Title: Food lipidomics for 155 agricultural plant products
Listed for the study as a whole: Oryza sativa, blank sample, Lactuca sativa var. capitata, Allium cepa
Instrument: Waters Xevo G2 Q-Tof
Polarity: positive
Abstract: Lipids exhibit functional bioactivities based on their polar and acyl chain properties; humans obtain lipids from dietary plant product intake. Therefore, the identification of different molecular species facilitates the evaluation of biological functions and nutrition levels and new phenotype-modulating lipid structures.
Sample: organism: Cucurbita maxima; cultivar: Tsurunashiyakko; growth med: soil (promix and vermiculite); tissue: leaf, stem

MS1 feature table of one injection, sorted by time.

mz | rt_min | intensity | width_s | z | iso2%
663.632 | 7.27 | 4.3e2 | 3 | - | -
967.827 | 7.27 | 4.3e2 | 1 | - | -
924.751 | 7.28 | 3.8e2 | 3 | - | -
1039.892 | 7.28 | 3.5e2 | 2 | - | -
764.680 | 7.28 | 5.6e2 | 1 | - | -
681.617 | 7.28 | 4.2e2 | 4 | - | -
981.285 | 7.29 | 6.8e2 | 4 | 1 | -
542.486 | 7.29 | 6.2e2 | 3 | - | -
980.274 | 7.29 | 5.3e2 | 3 | - | -
338.347 | 7.29 | 5.2e2 | 1 | - | -
544.501 | 7.29 | 3.5e2 | 2 | - | -
552.430 | 7.29 | 7.1e2 | 2 | - | -
691.535 | 7.29 | 4.5e2 | 3 | - | -
784.546 | 7.29 | 3.2e2 | 4 | - | -
671.457 | 7.29 | 3.1e2 | 2 | - | -
753.682 | 7.29 | 3.5e2 | 5 | - | -
691.503 | 7.29 | 3.1e2 | 5 | - | -
543.493 | 7.30 | 5.6e2 | 4 | - | -
678.674 | 7.30 | 3.9e2 | 1 | - | -
894.549 | 7.30 | 8.8e2 | 4 | - | -
540.476 | 7.30 | 6.7e2 | 2 | - | -
409.393 | 7.30 | 6.0e2 | 4 | - | -
659.638 | 7.31 | 1.4e3 | 4 | 1 | 23
190.957 | 7.31 | 8.4e2 | 4 | - | -
409.372 | 7.31 | 5.1e2 | 2 | - | -
710.478 | 7.31 | 4.3e2 | 2 | - | -
711.484 | 7.31 | 4.2e2 | 1 | - | -
759.566 | 7.31 | 3.6e2 | 4 | - | -
752.676 | 7.32 | 6.0e2 | 7 | - | -
693.443 | 7.32 | 5.6e2 | 7 | - | -
705.633 | 7.32 | 4.8e2 | 4 | - | -
688.504 | 7.32 | 1.2e3 | 2 | - | -
188.954 | 7.32 | 7.9e2 | 2 | - | -
553.432 | 7.32 | 6.0e2 | 3 | - | -
410.382 | 7.32 | 3.6e2 | 2 | - | -
427.370 | 7.32 | 3.0e2 | 3 | - | -
580.557 | 7.33 | 4.5e2 | 1 | - | -
641.636 | 7.33 | 3.1e2 | 4 | - | -
149.023 | 7.33 | 9.4e2 | 14 | - | -
660.649 | 7.33 | 6.0e2 | 3 | - | -
761.690 | 7.33 | 2.9e2 | 3 | - | -
868.722 | 7.34 | 7.1e2 | 4 | - | -
167.034 | 7.34 | 5.8e2 | 13 | - | -
1039.881 | 7.35 | 3.7e2 | 9 | - | -
1467.004 | 7.37 | 4.9e2 | 8 | - | -
908.538 | 7.37 | 4.6e2 | 5 | - | -
784.579 | 7.37 | 4.1e2 | 7 | - | -
1464.986 | 7.37 | 3.4e2 | 7 | - | -
689.498 | 7.38 | 7.3e2 | 6 | - | -
1025.837 | 7.38 | 5.6e2 | 5 | - | -
573.481 | 7.38 | 4.7e2 | 9 | - | -
691.512 | 7.38 | 4.1e2 | 12 | - | -
780.548 | 7.38 | 4.1e2 | 7 | - | -
920.315 | 7.38 | 4.0e2 | 4 | - | -
609.620 | 7.39 | 1.1e3 | 6 | 1 | -
758.568 | 7.39 | 7.6e2 | 4 | - | -
816.692 | 7.39 | 6.3e2 | 10 | - | -
716.513 | 7.39 | 5.1e2 | 12 | - | -
279.162 | 7.39 | 4.9e2 | 16 | - | -
645.342 | 7.39 | 4.9e2 | 12 | - | -
893.552 | 7.41 | 9.3e2 | 6 | - | -
163.149 | 7.41 | 4.7e2 | 8 | - | -
593.618 | 7.41 | 4.0e2 | 5 | - | -
191.180 | 7.43 | 1.1e3 | 6 | - | -
177.168 | 7.43 | 9.6e2 | 6 | - | -
914.785 | 7.43 | 7.8e2 | 8 | - | -
231.211 | 7.43 | 6.0e2 | 7 | - | -
896.745 | 7.43 | 5.7e2 | 8 | - | -
920.768 | 7.43 | 5.1e2 | 9 | - | -
545.506 | 7.43 | 4.5e2 | 6 | - | -
271.244 | 7.43 | 4.3e2 | 10 | - | -
805.676 | 7.43 | 4.2e2 | 8 | - | -
784.529 | 7.43 | 3.5e2 | 9 | - | -
574.491 | 7.43 | 3.4e2 | 12 | - | -
147.932 | 7.46 | 9.8e2 | 7 | - | -
912.736 | 7.46 | 7.3e2 | 8 | - | -
189.164 | 7.46 | 7.1e2 | 8 | - | -
817.704 | 7.46 | 6.7e2 | 6 | - | -
149.130 | 7.46 | 4.6e2 | 8 | - | -
188.964 | 7.46 | 4.1e2 | 9 | - | -
325.291 | 7.46 | 3.9e2 | 6 | - | -
898.658 | 7.46 | 3.7e2 | 10 | - | -
826.762 | 7.49 | 1.3e3 | 8 | - | -
714.507 | 7.49 | 8.2e2 | 11 | - | -
712.485 | 7.49 | 8.0e2 | 10 | - | -
895.543 | 7.49 | 6.2e2 | 8 | - | -
410.379 | 7.49 | 6.0e2 | 12 | - | -
1049.868 | 7.49 | 5.1e2 | 9 | 1 | -
778.691 | 7.49 | 3.1e2 | 11 | - | -
534.419 | 7.50 | 1.3e3 | 10 | - | -
854.725 | 7.50 | 9.5e2 | 6 | - | -
619.644 | 7.50 | 5.1e2 | 5 | - | -
842.601 | 7.50 | 4.8e2 | 4 | - | -
693.429 | 7.50 | 4.6e2 | 13 | - | -
779.555 | 7.50 | 3.6e2 | 12 | - | -
1035.891 | 7.50 | 3.6e2 | 6 | - | -
873.515 | 7.50 | 3.4e2 | 4 | - | -
918.762 | 7.52 | 1.4e3 | 5 | 1 | -
842.724 | 7.52 | 1.3e3 | 5 | 1 | -
871.538 | 7.52 | 1.1e3 | 6 | - | -
745.588 | 7.52 | 6.6e2 | 11 | - | -
959.814 | 7.52 | 4.7e2 | 5 | - | -
760.592 | 7.52 | 3.4e2 | 14 | - | -
786.590 | 7.52 | 3.1e2 | 15 | - | -
782.645 | 7.54 | 1.3e3 | 3 | - | -
780.569 | 7.54 | 7.5e2 | 5 | - | -
170.132 | 7.54 | 6.8e2 | 5 | - | -
335.277 | 7.54 | 4.8e2 | 9 | - | -
611.557 | 7.54 | 4.8e2 | 8 | - | -
758.587 | 7.54 | 4.6e2 | 4 | - | -
758.684 | 7.54 | 4.0e2 | 8 | - | -
716.533 | 7.54 | 3.6e2 | 9 | - | -
171.147 | 7.54 | 3.4e2 | 12 | - | -
575.510 | 7.54 | 3.2e2 | 8 | - | -
690.508 | 7.55 | 1.2e3 | 28 | - | -
712.500 | 7.55 | 1.0e3 | 3 | - | -
711.469 | 7.55 | 7.1e2 | 7 | - | -
333.260 | 7.55 | 5.7e2 | 6 | - | -
768.699 | 7.55 | 5.3e2 | 13 | - | -
695.457 | 7.55 | 4.4e2 | 8 | - | -
706.645 | 7.56 | 1.1e3 | 11 | - | -
540.462 | 7.56 | 7.4e2 | 12 | - | -
870.610 | 7.56 | 5.6e2 | 3 | - | -
996.878 | 7.56 | 5.4e2 | 12 | - | -
671.468 | 7.56 | 4.4e2 | 10 | - | -
413.316 | 7.56 | 4.2e2 | 9 | - | -
746.599 | 7.56 | 4.1e2 | 7 | - | -
756.707 | 7.56 | 3.8e2 | 5 | - | -
747.593 | 7.56 | 3.4e2 | 19 | - | -
279.209 | 7.56 | 3.2e2 | 8 | - | -
756.549 | 7.57 | 1.5e3 | 15 | - | -
409.381 | 7.57 | 1.5e3 | 12 | - | -
758.559 | 7.57 | 1.1e3 | 11 | - | -
391.337 | 7.57 | 1.0e3 | 10 | - | -
137.131 | 7.57 | 6.4e2 | 6 | - | -
908.519 | 7.57 | 6.0e2 | 7 | - | -
427.388 | 7.57 | 5.9e2 | 4 | - | -
457.381 | 7.57 | 5.8e2 | 9 | - | -
552.434 | 7.57 | 5.2e2 | 3 | - | -
778.549 | 7.57 | 4.7e2 | 7 | - | -
630.582 | 7.57 | 4.7e2 | 10 | - | -
325.292 | 7.57 | 3.6e2 | 6 | - | -
177.164 | 7.58 | 1.6e3 | 17 | - | -
147.931 | 7.58 | 1.6e3 | 12 | - | -
203.179 | 7.58 | 1.5e3 | 15 | - | -
763.678 | 7.58 | 1.3e3 | 6 | 1 | -
551.421 | 7.58 | 1.2e3 | 6 | - | -
188.958 | 7.58 | 1.1e3 | 18 | - | -
710.475 | 7.58 | 8.1e2 | 18 | - | -
758.571 | 7.58 | 5.6e2 | 14 | - | -
671.451 | 7.58 | 3.8e2 | 11 | - | -
255.204 | 7.58 | 3.5e2 | 7 | - | -
1038.908 | 7.58 | 3.0e2 | 10 | - | -
190.959 | 7.59 | 1.4e3 | 14 | - | -
757.563 | 7.59 | 6.5e2 | 6 | - | -
579.415 | 7.59 | 5.0e2 | 9 | - | -
689.481 | 7.59 | 4.6e2 | 11 | - | -
268.217 | 7.59 | 3.6e2 | 4 | - | -
1011.892 | 7.59 | 3.1e2 | 8 | - | -
679.668 | 7.59 | 3.1e2 | 10 | - | -
149.931 | 7.61 | 1.4e3 | 26 | - | -
754.698 | 7.61 | 1.4e3 | 7 | - | -
689.489 | 7.61 | 9.2e2 | 12 | - | -
695.472 | 7.61 | 7.2e2 | 9 | - | -
716.521 | 7.61 | 5.7e2 | 12 | - | -
1035.871 | 7.61 | 4.7e2 | 10 | - | -
693.460 | 7.61 | 4.5e2 | 27 | - | -
779.537 | 7.61 | 4.2e2 | 8 | - | -
338.338 | 7.61 | 4.2e2 | 8 | - | -
781.552 | 7.61 | 3.6e2 | 11 | - | -
243.210 | 7.61 | 2.9e2 | 8 | - | -
726.701 | 7.64 | 1.2e3 | 6 | 1 | -
687.677 | 7.64 | 1.1e3 | 8 | - | -
1543.170 | 7.64 | 4.8e2 | 9 | - | -
792.562 | 7.64 | 4.4e2 | 6 | - | -
1544.211 | 7.64 | 4.0e2 | 11 | - | -
873.584 | 7.66 | 1.5e3 | 9 | - | -
654.620 | 7.66 | 1.4e3 | 9 | 1 | -
872.745 | 7.66 | 7.5e2 | 7 | - | -
714.486 | 7.66 | 4.2e2 | 6 | - | -
938.783 | 7.68 | 7.6e2 | 7 | - | -
833.720 | 7.68 | 7.3e2 | 8 | - | -
1024.866 | 7.68 | 4.6e2 | 11 | - | -
704.687 | 7.68 | 3.5e2 | 7 | - | -
1055.328 | 7.68 | 3.1e2 | 6 | - | -
170.129 | 7.70 | 1.0e3 | 22 | - | -
942.821 | 7.70 | 5.7e2 | 9 | - | -
149.024 | 7.72 | 8.6e2 | 20 | - | -
899.686 | 7.72 | 4.0e2 | 7 | - | -
780.568 | 7.72 | 3.7e2 | 6 | - | -
1009.821 | 7.74 | 3.3e2 | 4 | - | -
819.728 | 7.76 | 1.0e3 | 10 | - | -
922.752 | 7.77 | 7.1e2 | 9 | - | -
930.831 | 7.77 | 6.8e2 | 13 | - | -
690.489 | 7.78 | 8.5e2 | 13 | - | -
203.178 | 7.78 | 7.6e2 | 9 | - | -
930.808 | 7.78 | 4.6e2 | 9 | - | -
536.345 | 7.78 | 4.5e2 | 12 | - | -
780.656 | 7.81 | 1.1e3 | 10 | - | -
712.495 | 7.81 | 7.1e2 | 13 | - | -
149.134 | 7.81 | 6.9e2 | 7 | - | -
691.507 | 7.81 | 6.5e2 | 18 | 1 | -
327.305 | 7.81 | 5.6e2 | 9 | - | -
696.463 | 7.81 | 3.0e2 | 16 | - | -
808.708 | 7.85 | 1.4e3 | 11 | - | -
844.740 | 7.85 | 1.4e3 | 11 | - | -
714.504 | 7.85 | 8.3e2 | 11 | - | -
882.763 | 7.85 | 6.8e2 | 10 | - | -
806.717 | 7.85 | 6.4e2 | 13 | - | -
161.133 | 7.85 | 5.8e2 | 10 | - | -
757.542 | 7.85 | 4.4e2 | 10 | - | -
943.813 | 7.85 | 4.3e2 | 12 | - | -
717.450 | 7.85 | 3.2e2 | 11 | - | -
809.727 | 7.88 | 6.4e2 | 13 | - | -
604.483 | 7.88 | 4.5e2 | 9 | - | -
745.580 | 7.88 | 3.5e2 | 13 | - | -
673.468 | 7.88 | 3.0e2 | 13 | - | -
1022.900 | 7.91 | 7.1e2 | 12 | - | -
780.533 | 7.91 | 4.8e2 | 18 | - | -
682.652 | 7.91 | 4.2e2 | 6 | - | -
907.518 | 7.91 | 3.4e2 | 13 | - | -
900.787 | 7.93 | 3.7e2 | 9 | - | -
985.830 | 7.93 | 3.5e2 | 8 | - | -
1037.874 | 7.95 | 6.5e2 | 12 | - | -
705.636 | 7.95 | 6.0e2 | 11 | - | -
945.834 | 7.97 | 1.1e3 | 7 | - | -
944.821 | 7.97 | 1.0e3 | 6 | - | -
576.582 | 7.97 | 4.8e2 | 3 | - | -
903.722 | 7.97 | 4.4e2 | 4 | - | -
836.750 | 7.97 | 4.4e2 | 10 | - | -
829.763 | 7.97 | 4.1e2 | 5 | - | -
392.282 | 7.97 | 3.6e2 | 15 | - | -
901.725 | 7.98 | 1.0e3 | 5 | - | -
1012.845 | 7.98 | 4.3e2 | 5 | - | -
832.747 | 7.98 | 4.0e2 | 12 | - | -
575.566 | 7.99 | 1.3e3 | 7 | - | -
1023.892 | 7.99 | 8.0e2 | 15 | - | -
939.817 | 7.99 | 6.3e2 | 8 | - | -
1008.877 | 7.99 | 6.1e2 | 13 | - | -
967.843 | 7.99 | 4.1e2 | 3 | - | -
758.559 | 7.99 | 3.8e2 | 11 | - | -
712.491 | 8.01 | 5.6e2 | 3 | - | -
757.556 | 8.01 | 4.4e2 | 17 | - | -
149.026 | 8.02 | 9.0e2 | 11 | - | -
823.753 | 8.02 | 4.9e2 | 7 | - | -
1008.856 | 8.02 | 4.6e2 | 7 | - | -
893.820 | 8.02 | 4.2e2 | 4 | - | -
767.661 | 8.04 | 1.2e3 | 5 | - | -
606.620 | 8.04 | 7.6e2 | 3 | - | -
858.744 | 8.04 | 4.9e2 | 4 | - | -
873.581 | 8.04 | 4.1e2 | 6 | - | -
784.548 | 8.04 | 2.9e2 | 4 | - | -
658.616 | 8.05 | 1.4e3 | 5 | - | -
704.632 | 8.05 | 1.3e3 | 8 | - | -
587.571 | 8.05 | 1.1e3 | 5 | - | -
902.725 | 8.05 | 4.6e2 | 3 | - | -
573.504 | 8.05 | 4.5e2 | 5 | - | -
857.518 | 8.05 | 4.0e2 | 6 | - | -
938.805 | 8.07 | 1.6e3 | 7 | - | -
808.718 | 8.07 | 9.2e2 | 5 | - | -
690.507 | 8.07 | 7.7e2 | 12 | - | -
924.823 | 8.07 | 4.9e2 | 6 | - | -
817.761 | 8.07 | 4.0e2 | 5 | - | -
706.631 | 8.07 | 2.9e2 | 5 | - | -
824.762 | 8.09 | 3.9e2 | 7 | - | -
170.130 | 8.09 | 1.2e3 | 5 | - | -
710.478 | 8.09 | 7.7e2 | 8 | - | -
855.813 | 8.09 | 4.9e2 | 7 | - | -
392.288 | 8.09 | 4.7e2 | 5 | - | -
207.158 | 8.09 | 3.1e2 | 5 | - | -
671.458 | 8.09 | 3.1e2 | 5 | - | -
704.622 | 8.10 | 8.2e2 | 1 | - | -
937.827 | 8.10 | 7.1e2 | 5 | - | -
768.672 | 8.10 | 4.3e2 | 6 | - | -
721.483 | 8.10 | 3.9e2 | 3 | - | -
923.816 | 8.10 | 3.2e2 | 3 | - | -
604.593 | 8.10 | 6.0e2 | 2 | - | -
338.341 | 8.10 | 5.2e2 | 3 | - | -
822.746 | 8.10 | 5.2e2 | 5 | - | -
784.570 | 8.10 | 4.0e2 | 3 | - | -
710.468 | 8.10 | 4.0e2 | 4 | - | -
963.812 | 8.10 | 3.7e2 | 3 | - | -
538.451 | 8.10 | 1.2e3 | 4 | - | -
1241.990 | 8.10 | 6.6e2 | 4 | - | -
924.799 | 8.10 | 6.4e2 | 5 | - | -
171.150 | 8.10 | 4.1e2 | 9 | - | -
884.788 | 8.10 | 3.2e2 | 3 | - | -
410.392 | 8.11 | 6.6e2 | 2 | - | -
654.621 | 8.11 | 3.8e2 | 2 | - | -
679.614 | 8.11 | 3.1e2 | 3 | - | -
689.495 | 8.11 | 4.9e2 | 6 | - | -
970.847 | 8.11 | 4.6e2 | 3 | 1 | -
659.614 | 8.11 | 3.2e2 | 5 | - | -
1036.883 | 8.11 | 3.2e2 | 5 | - | -
795.698 | 8.11 | 3.1e2 | 2 | - | -
190.958 | 8.12 | 1.1e3 | 7 | - | -
773.706 | 8.12 | 7.7e2 | 2 | - | -
754.741 | 8.12 | 6.5e2 | 4 | - | -
894.534 | 8.12 | 5.0e2 | 2 | - | -
795.718 | 8.12 | 4.6e2 | 4 | - | -
898.657 | 8.12 | 3.2e2 | 3 | - | -
783.721 | 8.12 | 1.0e3 | 2 | - | -
170.134 | 8.12 | 9.6e2 | 3 | - | -
766.655 | 8.12 | 7.8e2 | 3 | - | -
895.580 | 8.12 | 4.5e2 | 2 | - | -
754.734 | 8.12 | 4.0e2 | 2 | - | -
1070.372 | 8.12 | 3.9e2 | 3 | - | -
665.627 | 8.12 | 3.8e2 | 5 | - | -
1068.348 | 8.12 | 3.6e2 | 2 | - | -
939.821 | 8.12 | 3.2e2 | 1 | - | -
170.126 | 8.13 | 1.2e3 | 3 | - | -
771.522 | 8.13 | 8.5e2 | 4 | 1 | -
712.493 | 8.13 | 7.2e2 | 3 | - | -
797.749 | 8.13 | 6.0e2 | 1 | - | -
714.503 | 8.13 | 5.3e2 | 4 | - | -
989.976 | 8.13 | 3.6e2 | 8 | - | -
710.659 | 8.13 | 3.2e2 | 2 | - | -
1022.886 | 8.13 | 1.5e3 | 7 | - | -
704.637 | 8.13 | 1.4e3 | 4 | 1 | -
884.770 | 8.13 | 6.2e2 | 5 | 1 | 30
873.603 | 8.13 | 5.7e2 | 1 | - | -
1024.894 | 8.13 | 4.7e2 | 7 | - | -
129.101 | 8.13 | 3.9e2 | 5 | - | -
852.773 | 8.14 | 9.1e2 | 1 | - | -
658.607 | 8.14 | 8.0e2 | 2 | - | -
149.025 | 8.14 | 7.2e2 | 2 | - | -
756.566 | 8.14 | 6.6e2 | 4 | - | -
177.166 | 8.14 | 6.1e2 | 1 | - | -
1008.859 | 8.14 | 5.8e2 | 2 | 1 | -
893.539 | 8.14 | 1.4e3 | 3 | 1 | 27
717.434 | 8.14 | 5.0e2 | 2 | - | -
890.042 | 8.14 | 4.2e2 | 3 | - | -
835.733 | 8.14 | 3.4e2 | 2 | - | -
758.573 | 8.14 | 3.3e2 | 10 | - | -
713.491 | 8.14 | 3.3e2 | 6 | - | -
1069.361 | 8.14 | 3.3e2 | 2 | - | -
820.729 | 8.14 | 9.1e2 | 3 | - | -
794.734 | 8.14 | 6.1e2 | 2 | - | -
780.563 | 8.14 | 4.8e2 | 5 | - | -
199.173 | 8.14 | 3.8e2 | 9 | - | -
711.471 | 8.14 | 3.2e2 | 6 | - | -
685.655 | 8.14 | 3.1e2 | 7 | - | -
992.901 | 8.14 | 2.9e2 | 3 | - | -
708.665 | 8.15 | 1.6e3 | 7 | 1 | -
757.557 | 8.15 | 4.5e2 | 5 | - | -
444.379 | 8.15 | 3.2e2 | 5 | - | -
716.521 | 8.15 | 3.1e2 | 6 | - | -
779.547 | 8.16 | 4.5e2 | 3 | - | -
784.574 | 8.16 | 3.3e2 | 3 | - | -
1023.904 | 8.17 | 1.3e3 | 4 | - | -
852.704 | 8.17 | 7.9e2 | 4 | - | -
410.383 | 8.17 | 7.1e2 | 4 | - | -
826.744 | 8.17 | 6.8e2 | 5 | 1 | -
712.460 | 8.17 | 5.8e2 | 5 | - | -
689.614 | 8.17 | 5.2e2 | 3 | - | -
575.497 | 8.17 | 3.2e2 | 5 | - | -
931.804 | 8.17 | 3.2e2 | 4 | - | -
167.036 | 8.18 | 4.6e2 | 10 | - | -
896.550 | 8.18 | 3.4e2 | 5 | - | -
1063.925 | 8.18 | 3.2e2 | 6 | - | -
772.708 | 8.20 | 1.1e3 | 6 | 1 | -
892.553 | 8.20 | 4.5e2 | 5 | - | -
690.603 | 8.20 | 3.1e2 | 4 | - | -
867.678 | 8.20 | 3.1e2 | 4 | - | -
689.489 | 8.21 | 7.6e2 | 6 | - | -
1064.929 | 8.21 | 4.4e2 | 5 | - | -
118.088 | 8.21 | 4.1e2 | 9 | - | -
878.716 | 8.22 | 8.2e2 | 6 | - | -
893.702 | 8.22 | 5.9e2 | 6 | 1 | -
147.927 | 8.22 | 4.5e2 | 6 | - | -
693.453 | 8.22 | 3.8e2 | 13 | - | -
604.493 | 8.22 | 2.9e2 | 7 | - | -
877.729 | 8.23 | 9.1e2 | 3 | 1 | 33
535.436 | 8.23 | 3.5e2 | 7 | - | -
989.864 | 8.23 | 3.2e2 | 7 | - | -
688.608 | 8.24 | 8.2e2 | 5 | - | -
902.818 | 8.24 | 3.2e2 | 5 | - | -
710.679 | 8.24 | 3.0e2 | 5 | - | -
712.487 | 8.25 | 7.8e2 | 14 | - | -
875.770 | 8.25 | 7.5e2 | 3 | 1 | 54
279.157 | 8.25 | 6.9e2 | 7 | - | -
710.489 | 8.25 | 6.3e2 | 4 | - | -
665.673 | 8.25 | 4.0e2 | 6 | - | -
907.512 | 8.25 | 3.1e2 | 8 | - | -
988.990 | 8.25 | 3.0e2 | 5 | - | -
891.808 | 8.26 | 4.9e2 | 3 | 1 | -
554.586 | 8.26 | 4.0e2 | 3 | - | -
850.777 | 8.28 | 1.4e3 | 5 | - | -
190.961 | 8.28 | 7.9e2 | 4 | - | -
892.526 | 8.28 | 6.6e2 | 4 | - | -
766.633 | 8.28 | 5.4e2 | 3 | - | -
912.799 | 8.28 | 4.0e2 | 9 | - | -
852.798 | 8.28 | 3.6e2 | 3 | - | -
943.855 | 8.28 | 3.3e2 | 2 | - | -
834.752 | 8.28 | 1.2e3 | 7 | 1 | -
879.657 | 8.28 | 5.5e2 | 4 | - | -
792.799 | 8.28 | 4.4e2 | 6 | - | -
780.551 | 8.28 | 2.9e2 | 3 | - | -
603.483 | 8.29 | 8.4e2 | 4 | - | -
859.716 | 8.29 | 7.1e2 | 6 | - | -
